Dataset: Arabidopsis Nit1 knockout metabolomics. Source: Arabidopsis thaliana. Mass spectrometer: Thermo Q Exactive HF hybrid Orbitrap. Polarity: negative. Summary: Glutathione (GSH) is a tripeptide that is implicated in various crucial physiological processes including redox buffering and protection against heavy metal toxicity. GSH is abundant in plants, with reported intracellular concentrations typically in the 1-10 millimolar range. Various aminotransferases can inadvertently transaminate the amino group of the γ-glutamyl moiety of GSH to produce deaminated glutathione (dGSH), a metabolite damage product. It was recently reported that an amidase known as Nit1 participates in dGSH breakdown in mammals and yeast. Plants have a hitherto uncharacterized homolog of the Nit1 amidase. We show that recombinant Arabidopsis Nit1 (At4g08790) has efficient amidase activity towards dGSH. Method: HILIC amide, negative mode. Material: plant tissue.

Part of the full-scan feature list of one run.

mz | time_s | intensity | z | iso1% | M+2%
336.8589 | 1 | 1.0e6 | - | - | -
170.8700 | 1 | 4.0e5 | - | - | -
172.8671 | 1 | 2.6e5 | - | - | -
126.8799 | 1 | 2.6e5 | - | - | -
326.8301 | 1 | 2.3e5 | - | - | -
112.9845 | 4 | 4.2e5 | - | - | -
116.9274 | 11 | 2.5e5 | - | - | -
141.8670 | 11 | 3.0e5 | - | - | -
160.8411 | 12 | 2.2e6 | - | - | -
119.9458 | 12 | 4.8e5 | - | - | -
115.9195 | 13 | 2.5e5 | - | - | -
160.8411 | 14 | 2.2e6 | - | - | -
100.9324 | 15 | 7.2e5 | - | - | -
119.9458 | 16 | 4.9e5 | - | - | -
115.9196 | 17 | 2.8e5 | - | - | -
100.9324 | 18 | 7.8e5 | - | - | -
119.9458 | 18 | 6.1e5 | - | - | -
146.9649 | 19 | 1.1e6 | - | - | -
89.0232 | 19 | 2.3e5 | - | - | -
119.9458 | 20 | 5.9e5 | - | - | -
132.8668 | 20 | 5.8e5 | - | - | -
133.0132 | 21 | 2.7e5 | - | - | -
116.9274 | 23 | 4.0e5 | - | - | -
146.9376 | 24 | 6.3e5 | - | - | -
132.8668 | 24 | 5.0e5 | - | - | -
119.9458 | 25 | 5.9e5 | - | - | -
89.0232 | 26 | 2.1e5 | - | - | -
89.0232 | 30 | 2.1e5 | - | - | -
259.8163 | 30 | 3.8e5 | - | - | -
146.9650 | 32 | 1.1e6 | - | - | -
119.9458 | 32 | 6.0e5 | - | - | -
121.9429 | 32 | 2.1e5 | - | - | -
255.8222 | 34 | 1.1e6 | - | - | -
257.8192 | 34 | 1.1e6 | - | - | -
116.9274 | 34 | 8.9e5 | - | - | -
132.8668 | 34 | 4.1e5 | - | - | -
92.9268 | 34 | 3.2e5 | - | - | -
226.9962 | 34 | 2.4e5 | - | - | -
101.9326 | 34 | 3.0e5 | - | - | -
133.0132 | 34 | 2.8e5 | - | - | -
169.8332 | 35 | 2.2e5 | - | - | -
146.9376 | 35 | 4.5e5 | - | - | -
100.9324 | 36 | 2.5e6 | - | - | -
115.9196 | 36 | 8.2e5 | - | - | -
119.9459 | 36 | 6.0e5 | - | - | -
146.9376 | 38 | 4.4e5 | - | - | -
116.9274 | 38 | 9.5e5 | - | - | -
132.8668 | 39 | 3.9e5 | - | - | -
116.9274 | 39 | 9.2e5 | - | - | -
144.9225 | 40 | 8.1e5 | 1 | 2 | -
92.9268 | 40 | 3.2e5 | - | - | -
133.0132 | 40 | 2.8e5 | - | - | -
94.9238 | 42 | 2.3e5 | - | - | -
132.8668 | 42 | 3.9e5 | - | - | -
237.0165 | 43 | 2.8e5 | - | - | -
165.0197 | 44 | 4.6e5 | - | - | -
144.9638 | 44 | 2.1e5 | - | - | -
141.0197 | 44 | 1.8e6 | 1 | 7 | -
191.0191 | 44 | 3.8e5 | - | - | -
116.0243 | 44 | 3.7e5 | - | - | -
239.0322 | 44 | 3.1e5 | - | - | -
140.0244 | 44 | 2.2e5 | - | - | -
118.0035 | 45 | 1.4e6 | 1 | 5 | -
161.0096 | 45 | 1.2e6 | 1 | 7 | -
146.9650 | 45 | 1.1e6 | - | - | -
90.0083 | 45 | 6.4e5 | - | - | -
150.9962 | 45 | 2.2e5 | - | - | -
109.9984 | 45 | 9.1e5 | - | - | -
162.9390 | 45 | 2.6e5 | - | - | -
222.0418 | 45 | 2.4e5 | 1 | 14 | -
116.0243 | 46 | 5.4e5 | 1 | 5 | -
144.0193 | 47 | 3.5e5 | - | - | -
198.9048 | 47 | 2.7e6 | - | - | -
215.9315 | 47 | 2.3e6 | - | - | -
200.9019 | 47 | 1.7e6 | - | - | -
217.9286 | 47 | 1.4e6 | - | - | -
248.9733 | 47 | 4.9e5 | - | - | -
153.8676 | 47 | 3.3e5 | - | - | -
117.0195 | 47 | 3.1e5 | - | - | -
121.0032 | 47 | 3.1e5 | - | - | -
100.9632 | 47 | 3.1e5 | - | - | -
102.9491 | 47 | 2.9e5 | - | - | -
100.9409 | 47 | 2.7e5 | - | - | -
202.8990 | 47 | 2.6e5 | - | - | -
155.8647 | 47 | 2.4e5 | - | - | -
219.9257 | 47 | 2.4e5 | - | - | -
134.8936 | 47 | 2.1e5 | - | - | -
148.9516 | 48 | 3.4e6 | - | - | -
197.8074 | 48 | 2.7e6 | - | - | -
220.8870 | 48 | 2.4e6 | - | - | -
195.8103 | 48 | 2.0e6 | 1 | 2 | -
222.8841 | 48 | 1.6e6 | - | - | -
199.8045 | 48 | 1.2e6 | - | - | -
271.9948 | 48 | 7.1e5 | - | - | -
247.9574 | 48 | 4.6e5 | - | - | -
273.9919 | 48 | 4.5e5 | - | - | -
198.8737 | 48 | 4.2e5 | - | - | -
489.2778 | 48 | 3.8e5 | - | - | -
201.8015 | 48 | 2.7e5 | - | - | -
100.9257 | 48 | 2.3e5 | - | - | -
224.8812 | 48 | 2.3e5 | - | - | -
236.8611 | 48 | 9.5e5 | - | - | -
238.8583 | 48 | 6.4e5 | - | - | -
293.9669 | 48 | 2.1e5 | - | - | -
132.0192 | 49 | 1.8e6 | 1 | 7 | -
163.9473 | 49 | 1.7e6 | 1 | 2 | 9
112.9981 | 49 | 5.4e5 | - | - | -
183.9260 | 49 | 4.9e5 | - | - | -
94.0034 | 50 | 2.3e6 | - | - | -
128.9641 | 50 | 7.4e5 | - | - | -
111.9851 | 50 | 2.3e5 | - | - | -
146.0350 | 50 | 2.2e5 | - | - | -
215.0194 | 51 | 5.2e5 | 1 | 8 | -
168.0195 | 51 | 3.8e5 | - | - | -
85.9983 | 51 | 3.4e5 | - | - | -
119.9458 | 51 | 4.3e5 | - | - | -
221.9051 | 51 | 2.7e5 | - | - | -
89.0232 | 51 | 2.2e5 | - | - | -
98.9477 | 52 | 1.0e6 | - | - | -
115.9196 | 53 | 7.1e5 | - | - | -
239.0596 | 53 | 3.5e5 | - | - | -
250.9360 | 53 | 2.1e5 | - | - | -
112.9845 | 53 | 5.4e5 | 1 | 3 | -
100.9324 | 54 | 2.2e6 | - | - | -
146.9649 | 54 | 8.9e5 | - | - | -
165.0400 | 54 | 3.3e5 | - | - | -
233.1545 | 55 | 5.4e5 | 1 | 15 | -
119.9458 | 55 | 5.2e5 | - | - | -
109.9984 | 55 | 3.1e5 | - | - | -
199.0243 | 55 | 2.4e5 | 1 | 8 | -
65.0132 | 55 | 1.9e6 | 1 | 6 | -
272.0050 | 55 | 1.1e6 | 1 | 11 | -
93.0082 | 55 | 3.5e5 | - | - | -
313.0788 | 55 | 2.9e5 | 1 | 24 | 16
458.1032 | 56 | 5.1e5 | 1 | 24 | -
473.2829 | 56 | 3.0e5 | 1 | 36 | -
116.0242 | 56 | 1.0e6 | - | - | -
142.0400 | 56 | 4.6e5 | - | - | -
92.9268 | 56 | 2.8e5 | - | - | -
147.0302 | 56 | 2.7e5 | - | - | -
156.0558 | 56 | 2.6e5 | - | - | -
117.0447 | 56 | 2.4e5 | - | - | -
115.0290 | 56 | 2.3e5 | - | - | -
130.0400 | 57 | 2.2e6 | 1 | 7 | -
164.0457 | 57 | 2.1e6 | 1 | 8 | -
444.1062 | 57 | 5.4e5 | 1 | 19 | 84
130.9975 | 57 | 4.4e5 | - | - | -
140.0244 | 57 | 4.2e5 | - | - | -
164.8352 | 57 | 3.6e5 | - | - | -
92.0323 | 57 | 3.1e5 | - | - | -
402.1637 | 57 | 2.4e5 | - | - | -
383.1897 | 57 | 2.2e5 | - | - | -
239.0596 | 57 | 1.6e6 | - | - | -
239.1288 | 57 | 1.3e6 | 1 | 11 | -
231.9315 | 57 | 1.2e6 | - | - | -
160.8411 | 57 | 1.2e6 | 1 | 5 | 96
116.9274 | 57 | 9.5e5 | - | - | -
112.9845 | 57 | 7.9e5 | - | - | -
132.8668 | 57 | 6.8e5 | - | - | -
226.9962 | 57 | 6.5e5 | 1 | 7 | 33
191.0191 | 57 | 6.3e5 | 1 | 8 | -
134.8640 | 57 | 4.6e5 | - | - | -
283.2644 | 57 | 4.4e5 | 1 | 20 | -
133.0131 | 57 | 4.2e5 | - | - | -
223.0281 | 57 | 4.0e5 | - | - | -
187.9412 | 57 | 3.2e5 | - | - | -
225.9670 | 57 | 3.2e5 | - | - | -
101.9325 | 57 | 2.6e5 | - | - | -
240.0584 | 57 | 2.1e5 | - | - | -
121.0396 | 58 | 2.0e6 | 1 | 6 | -
107.0239 | 58 | 1.4e6 | 1 | 4 | -
155.0605 | 58 | 7.4e5 | 1 | 12 | -
416.0750 | 58 | 4.4e5 | - | - | -
418.0717 | 58 | 3.8e5 | - | - | -
128.9584 | 58 | 2.9e5 | - | - | -
314.1303 | 58 | 2.8e5 | 1 | 20 | -
355.1586 | 58 | 2.4e5 | - | - | -
255.2330 | 58 | 2.4e5 | - | - | -
169.8332 | 58 | 2.3e5 | - | - | -
126.9039 | 58 | 2.2e5 | - | - | -
167.8359 | 58 | 2.1e5 | - | - | -
284.1195 | 58 | 2.0e5 | - | - | -
393.2782 | 58 | 5.2e5 | 1 | 17 | 25
252.1242 | 58 | 4.5e5 | - | - | -
421.2270 | 58 | 3.1e5 | - | - | -
183.1020 | 58 | 2.5e5 | - | - | -
100.9324 | 59 | 2.3e6 | - | - | -
257.8192 | 59 | 1.0e6 | - | - | -
255.8222 | 59 | 1.0e6 | - | - | -
339.2000 | 59 | 8.0e5 | 1 | 21 | -
132.0556 | 59 | 3.9e5 | - | - | -
259.8163 | 59 | 3.2e5 | - | - | -
297.2436 | 59 | 3.1e5 | 1 | 24 | -
159.0555 | 59 | 3.8e5 | - | - | -
223.0973 | 59 | 2.6e5 | - | - | -
362.0972 | 59 | 2.6e5 | - | - | -
157.0511 | 59 | 2.2e5 | - | - | -
66.0084 | 59 | 1.9e6 | - | - | -
152.0278 | 59 | 1.8e6 | - | - | -
321.2106 | 59 | 1.0e6 | 1 | 15 | -
